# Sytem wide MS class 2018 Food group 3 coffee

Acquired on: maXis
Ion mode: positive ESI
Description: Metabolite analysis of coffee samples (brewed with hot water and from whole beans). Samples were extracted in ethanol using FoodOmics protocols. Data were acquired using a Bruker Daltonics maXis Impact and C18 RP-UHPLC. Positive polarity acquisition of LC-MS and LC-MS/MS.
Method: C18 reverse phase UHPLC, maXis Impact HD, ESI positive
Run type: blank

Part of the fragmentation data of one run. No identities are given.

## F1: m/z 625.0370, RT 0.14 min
393.9696;2,
413.9763;2,
415.9734;2,
455.9879;2,
475.9940;2,
477.9890;4,
540.0054;12,
558.0172;4,
622.0291;100,
623.0314;18

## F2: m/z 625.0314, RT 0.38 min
393.9708;2,
413.9760;2,
415.9752;2,
455.9876;2,
475.9945;3,
477.9901;4,
540.0059;11,
558.0170;4,
622.0286;100,
623.0312;18

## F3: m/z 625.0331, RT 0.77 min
393.9699;2,
413.9776;2,
455.9862;2,
475.9951;2,
477.9894;4,
540.0057;11,
541.0070;1,
558.0166;4,
622.0288;100,
623.0315;18

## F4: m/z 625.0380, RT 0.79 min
393.9710;3,
413.9773;2,
415.9738;2,
455.9866;3,
475.9948;3,
477.9889;5,
540.0063;13,
558.0165;5,
622.0291;100,
623.0317;18

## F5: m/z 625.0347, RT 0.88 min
331.9539;2,
393.9703;3,
413.9776;2,
455.9883;2,
475.9935;3,
477.9893;5,
540.0062;11,
558.0165;4,
622.0287;100,
623.0313;19

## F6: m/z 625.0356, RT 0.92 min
393.9700;2,
415.9737;2,
455.9861;2,
475.9923;2,
477.9896;4,
540.0053;11,
541.0089;2,
558.0157;4,
622.0287;100,
623.0318;18

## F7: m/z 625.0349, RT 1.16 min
393.9703;3,
413.9767;2,
415.9721;2,
455.9870;2,
475.9955;3,
477.9885;5,
540.0059;12,
558.0168;4,
622.0288;100,
623.0317;17

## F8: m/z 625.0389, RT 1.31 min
393.9695;3,
413.9764;2,
415.9721;2,
455.9883;2,
475.9938;3,
477.9890;5,
540.0061;12,
558.0161;5,
622.0286;100,
623.0315;19

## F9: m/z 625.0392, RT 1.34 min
393.9702;2,
413.9766;2,
415.9727;2,
455.9866;2,
475.9933;2,
477.9890;5,
540.0056;12,
558.0148;4,
622.0289;100,
623.0311;18

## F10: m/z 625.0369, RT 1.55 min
393.9703;3,
415.9735;2,
455.9889;2,
475.9930;3,
477.9896;5,
540.0058;12,
541.0098;2,
558.0166;5,
622.0291;100,
623.0317;19

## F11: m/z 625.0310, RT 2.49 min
393.9697;3,
413.9768;2,
415.9731;2,
455.9881;2,
475.9944;3,
477.9891;5,
540.0060;12,
558.0159;5,
622.0287;100,
623.0316;18

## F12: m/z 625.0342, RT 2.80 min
393.9700;3,
413.9762;2,
415.9716;2,
455.9888;2,
475.9930;3,
477.9892;5,
540.0057;12,
558.0161;4,
622.0291;100,
623.0314;18

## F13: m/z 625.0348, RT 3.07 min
393.9699;3,
413.9757;2,
415.9734;2,
455.9866;2,
475.9933;3,
477.9897;5,
540.0059;12,
558.0163;4,
622.0289;100,
623.0319;18

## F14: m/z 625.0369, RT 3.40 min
393.9707;3,
413.9774;2,
415.9716;2,
455.9874;3,
475.9932;3,
477.9891;4,
540.0062;12,
558.0164;4,
622.0292;100,
623.0319;19

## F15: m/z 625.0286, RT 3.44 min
393.9707;2,
415.9715;2,
455.9857;2,
475.9929;2,
477.9887;5,
540.0058;11,
541.0062;2,
558.0168;4,
622.0290;100,
623.0315;18

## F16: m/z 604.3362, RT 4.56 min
601.8236;6,
604.3341;100

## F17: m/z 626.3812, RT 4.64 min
331.9538;2,
393.9668;3,
477.9856;3,
478.9925;4,
540.0072;3,
541.0055;11,
559.0159;3,
622.0306;3,
623.0319;100,
624.0334;27

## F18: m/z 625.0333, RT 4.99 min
393.9706;3,
413.9771;2,
455.9875;3,
475.9930;3,
477.9899;5,
540.0051;12,
541.0090;2,
558.0158;4,
622.0288;100,
623.0314;18

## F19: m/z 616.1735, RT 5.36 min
133.0855;31,
393.9709;29,
413.9807;29,
415.9697;23,
455.9875;36,
457.9888;20,
475.9955;34,
477.9905;57,
540.0037;100,
558.0115;49

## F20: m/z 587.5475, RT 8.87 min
587.4888;5,
587.5498;100

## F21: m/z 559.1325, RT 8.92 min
319.6419;6,
559.1301;100

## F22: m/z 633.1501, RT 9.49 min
329.2442;2,
633.1494;100

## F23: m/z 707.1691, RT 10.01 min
184.8912;4,
317.8796;3,
707.1696;100

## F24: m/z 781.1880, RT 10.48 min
184.8868;3,
781.1903;100

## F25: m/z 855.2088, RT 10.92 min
226.9472;5,
855.2052;100

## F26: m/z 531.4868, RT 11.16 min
90.9772;9,
158.9647;8,
184.8879;4,
195.9699;11,
226.9500;10,
368.9512;5,
529.4039;3,
531.4858;100

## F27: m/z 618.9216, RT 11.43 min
216.9208;19,
226.9559;16,
237.9767;21,
295.8998;17,
393.9710;17,
455.9859;22,
457.9810;15,
477.9889;39,
540.0072;100,
558.0245;26

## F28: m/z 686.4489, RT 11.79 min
237.9837;6,
295.8961;16,
317.8759;11,
368.9508;6,
408.9430;7,
476.9285;8,
544.9231;9,
670.7842;11,
683.4364;6,
686.4473;100

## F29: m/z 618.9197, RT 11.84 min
195.9713;26,
295.8999;11,
393.9726;10,
413.9771;10,
415.9695;12,
477.9840;9,
540.0063;54,
558.0225;12,
615.5817;100,
616.5849;85

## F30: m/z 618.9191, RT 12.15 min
368.9484;20,
393.9745;42,
413.9758;28,
436.9441;20,
475.9990;40,
477.9893;56,
540.0035;100,
558.0148;38,
615.5786;87,
616.5823;87

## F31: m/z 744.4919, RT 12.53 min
220.9548;10,
237.9872;7,
317.8770;9,
368.9514;9,
541.9264;6,
728.8260;13,
741.5130;7,
742.4869;11,
744.4906;100

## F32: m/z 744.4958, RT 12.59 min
226.9522;6,
317.8784;9,
368.9572;7,
728.8255;8,
729.1447;8,
741.9936;5,
742.4941;5,
742.9901;7,
744.4938;100

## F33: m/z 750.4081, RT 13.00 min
158.9660;5,
295.9026;6,
317.8778;5,
331.9398;5,
368.9566;10,
709.3823;100,
710.3855;51,
711.3796;41,
712.3843;14,
713.3826;5

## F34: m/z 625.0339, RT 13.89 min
393.9711;2,
413.9765;2,
415.9723;2,
455.9870;2,
475.9935;3,
477.9886;5,
540.0067;11,
558.0175;4,
622.0290;100,
623.0319;17
